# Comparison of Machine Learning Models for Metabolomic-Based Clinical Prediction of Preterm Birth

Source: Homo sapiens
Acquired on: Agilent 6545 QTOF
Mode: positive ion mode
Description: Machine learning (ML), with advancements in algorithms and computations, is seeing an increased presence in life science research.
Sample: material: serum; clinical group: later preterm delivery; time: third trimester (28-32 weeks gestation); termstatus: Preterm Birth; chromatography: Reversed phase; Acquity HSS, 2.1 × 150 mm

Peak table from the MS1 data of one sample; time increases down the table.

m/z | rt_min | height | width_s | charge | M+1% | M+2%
157.083 | 0.59 | 1.1e3 | 29 | - | - | -
87.091 | 0.74 | 3.1e3 | 4 | - | - | -
126.999 | 0.75 | 2.6e3 | 4 | 1 | 15 | 16
103.123 | 0.75 | 1.9e3 | 5 | - | - | -
168.025 | 0.75 | 1.7e3 | 4 | - | - | -
82.014 | 0.75 | 1.1e3 | 4 | - | - | -
255.938 | 0.75 | 7.5e2 | 4 | - | - | -
68.982 | 0.75 | 2.3e3 | 3 | - | - | -
182.962 | 0.75 | 1.4e3 | 3 | - | - | -
131.118 | 0.75 | 1.1e3 | 5 | - | - | -
74.531 | 0.75 | 7.6e2 | 4 | - | - | -
149.953 | 0.75 | 7.4e2 | 3 | - | - | -
66.018 | 0.76 | 2.2e3 | 4 | - | - | -
223.988 | 0.76 | 1.8e3 | 3 | - | - | -
74.032 | 0.76 | 9.6e2 | 3 | - | - | -
265.015 | 0.76 | 7.8e2 | 3 | - | - | -
156.076 | 0.76 | 7.3e2 | 5 | - | - | -
72.081 | 0.76 | 6.6e2 | 5 | - | - | -
239.966 | 0.76 | 6.4e2 | 3 | - | - | -
130.086 | 0.77 | 1.9e3 | 2 | - | - | -
309.164 | 0.77 | 1.8e3 | 2 | - | - | -
198.940 | 0.77 | 1.4e3 | 3 | - | - | -
117.139 | 0.77 | 9.3e2 | 5 | - | - | -
116.070 | 0.77 | 7.6e2 | 2 | - | - | -
295.149 | 0.77 | 6.5e2 | 2 | - | - | -
90.091 | 0.77 | 6.2e2 | 3 | - | - | -
216.170 | 0.77 | 6.4e2 | 5 | - | - | -
102.091 | 0.78 | 4.1e3 | 5 | - | - | -
242.186 | 0.78 | 1.9e3 | 3 | - | - | -
174.196 | 0.78 | 8.0e2 | 6 | - | - | -
183.146 | 0.78 | 7.1e2 | 3 | - | - | -
169.131 | 0.78 | 3.1e3 | 3 | - | - | -
155.115 | 0.78 | 2.7e3 | 3 | - | - | -
140.068 | 0.78 | 2.5e3 | 3 | - | - | -
204.957 | 0.78 | 1.8e3 | 2 | - | - | -
188.211 | 0.78 | 1.5e3 | 5 | - | - | -
220.934 | 0.78 | 1.2e3 | 2 | - | - | -
243.941 | 0.78 | 6.2e2 | 3 | - | - | -
272.943 | 0.79 | 2.3e3 | 3 | 1 | 15 | 17
340.930 | 0.79 | 1.2e3 | 3 | - | - | -
288.921 | 0.79 | 1.1e3 | 3 | - | - | -
408.917 | 0.80 | 1.0e3 | 3 | - | - | -
544.891 | 0.80 | 7.4e2 | 3 | - | - | -
476.904 | 0.80 | 7.0e2 | 2 | - | - | -
144.063 | 0.81 | 1.3e3 | 3 | - | - | -
189.160 | 0.81 | 2.4e3 | 4 | - | - | -
327.050 | 0.81 | 1.1e3 | 3 | - | - | -
169.094 | 0.81 | 8.0e2 | 4 | - | - | -
219.082 | 0.82 | 4.4e3 | 2 | - | - | -
197.101 | 0.82 | 3.7e3 | 2 | - | - | -
191.076 | 0.82 | 3.0e3 | 3 | - | - | -
906.823 | 0.82 | 3.3e3 | 2 | 1 | 13 | -
974.810 | 0.82 | 2.0e3 | 2 | - | - | -
736.854 | 0.82 | 9.5e2 | 2 | - | - | -
600.880 | 0.82 | 8.4e2 | 2 | - | - | -
804.841 | 0.82 | 7.4e2 | 2 | - | - | -
310.911 | 0.82 | 6.4e2 | 3 | - | - | -
872.829 | 0.82 | 6.1e2 | 2 | - | - | -
242.924 | 0.83 | 3.4e3 | 3 | - | - | -
668.867 | 0.83 | 1.2e3 | 2 | - | - | -
378.898 | 0.83 | 1.1e3 | 3 | - | - | -
446.886 | 0.83 | 9.6e2 | 3 | - | - | -
454.201 | 0.83 | 1.0e3 | 1 | - | - | -
364.052 | 0.83 | 6.6e2 | 3 | - | - | -
221.018 | 0.84 | 2.7e3 | 3 | - | - | -
484.052 | 0.84 | 2.6e3 | 3 | - | - | -
488.870 | 0.84 | 2.1e3 | 1 | - | - | -
556.857 | 0.84 | 2.0e3 | 1 | - | - | -
552.039 | 0.84 | 8.1e2 | 2 | - | - | -
605.180 | 0.85 | 3.8e3 | 2 | - | - | -
420.883 | 0.85 | 3.2e3 | 1 | - | - | -
352.896 | 0.85 | 3.1e3 | 2 | - | - | -
284.909 | 0.85 | 1.0e3 | 2 | - | - | -
422.881 | 0.85 | 1.0e3 | 1 | - | - | -
354.893 | 0.85 | 9.4e2 | 1 | - | - | -
553.166 | 0.85 | 6.4e2 | 2 | - | - | -
218.919 | 0.85 | 4.1e3 | 2 | - | - | -
410.854 | 0.85 | 1.4e3 | 2 | - | - | -
478.841 | 0.85 | 9.8e2 | 2 | - | - | -
412.851 | 0.85 | 9.6e2 | 2 | - | - | -
232.895 | 0.85 | 7.1e2 | 2 | - | - | -
342.867 | 0.86 | 8.1e2 | 2 | - | - | -
402.823 | 0.86 | 6.2e2 | 2 | - | - | -
274.880 | 0.87 | 6.8e2 | 3 | - | - | -
127.123 | 0.87 | 4.2e3 | 7 | 1 | 8 | -
317.157 | 0.87 | 1.2e3 | 2 | - | - | -
206.893 | 0.88 | 2.0e3 | 3 | - | - | -
208.891 | 0.88 | 1.3e3 | 3 | - | - | -
144.063 | 0.88 | 1.0e3 | 2 | - | - | -
406.035 | 0.88 | 6.5e2 | 3 | - | - | -
184.094 | 0.88 | 3.1e3 | 2 | - | - | -
188.150 | 0.88 | 1.6e3 | 2 | - | - | -
266.848 | 0.88 | 7.9e2 | 2 | - | - | -
170.165 | 0.88 | 7.4e2 | 3 | - | - | -
264.852 | 0.88 | 6.7e2 | 2 | - | - | -
287.243 | 0.89 | 8.0e2 | 1 | - | - | -
219.026 | 0.90 | 9.0e2 | 5 | - | - | -
383.114 | 0.91 | 1.7e3 | 6 | - | - | -
386.203 | 0.91 | 1.5e3 | 2 | - | - | -
226.166 | 0.91 | 1.5e3 | 2 | - | - | -
164.117 | 0.91 | 9.0e2 | 3 | - | - | -
266.149 | 0.91 | 7.6e2 | 2 | - | - | -
290.206 | 0.91 | 7.3e2 | 4 | - | - | -
80.947 | 0.91 | 2.8e3 | 8 | - | - | -
227.125 | 0.91 | 2.3e3 | 3 | - | - | -
90.091 | 0.91 | 1.7e3 | 17 | - | - | -
314.778 | 0.91 | 1.3e3 | 3 | - | - | -
88.076 | 0.91 | 1.1e3 | 2 | - | - | -
374.733 | 0.91 | 1.0e3 | 3 | - | - | -
131.116 | 0.91 | 1.0e3 | 8 | - | - | -
430.695 | 0.91 | 9.2e2 | 3 | - | - | -
312.781 | 0.91 | 8.0e2 | 3 | - | - | -
193.155 | 0.91 | 7.5e2 | 2 | - | - | -
96.922 | 0.91 | 7.0e2 | 6 | - | - | -
320.965 | 0.91 | 6.2e2 | 7 | - | - | -
490.650 | 0.91 | 6.1e2 | 3 | - | - | -
151.084 | 0.92 | 3.7e3 | 9 | 1 | 9 | -
147.149 | 0.92 | 3.6e3 | 7 | - | - | -
256.820 | 0.92 | 2.7e3 | 4 | - | - | -
198.862 | 0.92 | 1.5e3 | 4 | - | - | -
117.102 | 0.92 | 1.5e3 | 3 | - | - | -
372.736 | 0.92 | 1.3e3 | 3 | - | - | -
258.817 | 0.92 | 1.3e3 | 4 | - | - | -
316.775 | 0.92 | 9.9e2 | 3 | - | - | -
432.692 | 0.92 | 9.1e2 | 3 | - | - | -
197.164 | 0.92 | 7.6e2 | 3 | - | - | -
376.927 | 0.92 | 6.2e2 | 6 | - | - | -
254.823 | 0.92 | 2.2e3 | 4 | - | - | -
318.969 | 0.92 | 9.2e2 | 6 | - | - | -
396.007 | 0.92 | 8.2e2 | 7 | - | - | -
169.133 | 0.92 | 6.5e2 | 8 | - | - | -
338.049 | 0.93 | 4.2e3 | 8 | 1 | 9 | 32
182.057 | 0.93 | 1.7e3 | 2 | - | - | -
196.864 | 0.93 | 1.5e3 | 4 | - | - | -
97.075 | 0.93 | 9.8e2 | 6 | - | - | -
82.945 | 0.93 | 9.0e2 | 7 | - | - | -
256.201 | 0.93 | 3.2e3 | 3 | - | - | -
247.200 | 0.93 | 1.6e3 | 3 | - | - | -
257.160 | 0.93 | 1.4e3 | 7 | - | - | -
261.011 | 0.94 | 8.4e2 | 7 | - | - | -
305.206 | 0.94 | 8.4e2 | 6 | - | - | -
275.170 | 0.94 | 7.4e2 | 7 | - | - | -
99.091 | 0.94 | 4.6e3 | 4 | - | - | -
110.060 | 0.94 | 1.6e3 | 7 | - | - | -
228.170 | 0.94 | 1.5e3 | 3 | - | - | -
261.216 | 0.94 | 1.1e3 | 3 | - | - | -
242.185 | 0.94 | 6.2e2 | 3 | - | - | -
291.190 | 0.95 | 2.5e3 | 5 | 1 | 15 | -
287.196 | 0.95 | 2.4e3 | 6 | 1 | 19 | -
153.102 | 0.95 | 1.3e3 | 7 | - | - | -
123.091 | 0.95 | 1.1e3 | 7 | - | - | -
276.191 | 0.95 | 9.6e2 | 5 | - | - | -
209.186 | 0.95 | 6.5e2 | 3 | - | - | -
143.118 | 0.96 | 1.4e3 | 4 | - | - | -
102.091 | 0.96 | 1.0e3 | 9 | - | - | -
198.160 | 0.96 | 9.5e2 | 5 | - | - | -
156.100 | 0.96 | 9.5e2 | 7 | - | - | -
110.071 | 0.96 | 7.5e2 | 11 | - | - | -
183.111 | 0.96 | 6.8e2 | 8 | - | - | -
306.156 | 0.96 | 1.9e3 | 6 | 1 | 19 | 31
158.117 | 0.96 | 1.3e3 | 7 | - | - | -
251.195 | 0.96 | 1.3e3 | 4 | - | - | -
114.091 | 0.96 | 1.2e3 | 9 | - | - | -
219.148 | 0.96 | 9.1e2 | 7 | - | - | -
291.157 | 0.96 | 8.9e2 | 4 | - | - | -
102.127 | 0.96 | 6.3e2 | 3 | - | - | -
116.107 | 0.97 | 4.0e3 | 11 | - | - | -
174.149 | 0.97 | 3.0e3 | 6 | - | - | -
276.216 | 0.97 | 2.3e3 | 5 | - | - | -
154.084 | 0.97 | 1.3e3 | 8 | - | - | -
197.126 | 0.97 | 1.1e3 | 6 | - | - | -
169.058 | 0.97 | 1.0e3 | 10 | - | - | -
270.957 | 0.97 | 9.2e2 | 4 | - | - | -
302.121 | 0.97 | 7.7e2 | 5 | - | - | -
230.185 | 0.97 | 6.3e2 | 7 | - | - | -
124.075 | 0.97 | 6.2e2 | 7 | - | - | -
208.153 | 0.97 | 8.8e2 | 5 | - | - | -
215.138 | 0.97 | 8.3e2 | 8 | - | - | -
184.107 | 0.97 | 7.1e2 | 8 | - | - | -
184.144 | 0.97 | 6.9e2 | 4 | - | - | -
147.076 | 0.98 | 1.8e3 | 14 | - | - | -
213.123 | 0.98 | 1.6e3 | 7 | - | - | -
158.153 | 0.98 | 1.0e3 | 8 | - | - | -
106.086 | 0.98 | 9.5e2 | 13 | - | - | -
111.091 | 0.98 | 6.6e2 | 8 | - | - | -
180.102 | 0.98 | 1.7e3 | 6 | - | - | -
171.112 | 0.98 | 1.2e3 | 7 | - | - | -
215.016 | 0.99 | 8.9e2 | 4 | - | - | -
150.112 | 0.99 | 7.0e2 | 13 | - | - | -
230.065 | 0.99 | 6.8e2 | 11 | - | - | -
160.036 | 0.99 | 1.1e3 | 9 | - | - | -
147.114 | 0.99 | 7.8e2 | 11 | - | - | -
120.065 | 1.00 | 1.2e3 | 11 | - | - | -
194.102 | 1.00 | 8.8e2 | 9 | - | - | -
291.067 | 1.00 | 6.1e2 | 8 | - | - | -
163.063 | 1.01 | 3.6e3 | 8 | - | - | -
160.097 | 1.01 | 3.4e3 | 9 | - | - | -
157.097 | 1.01 | 9.1e2 | 8 | - | - | -
98.096 | 1.01 | 7.2e2 | 9 | - | - | -
173.092 | 1.01 | 3.4e3 | 8 | - | - | -
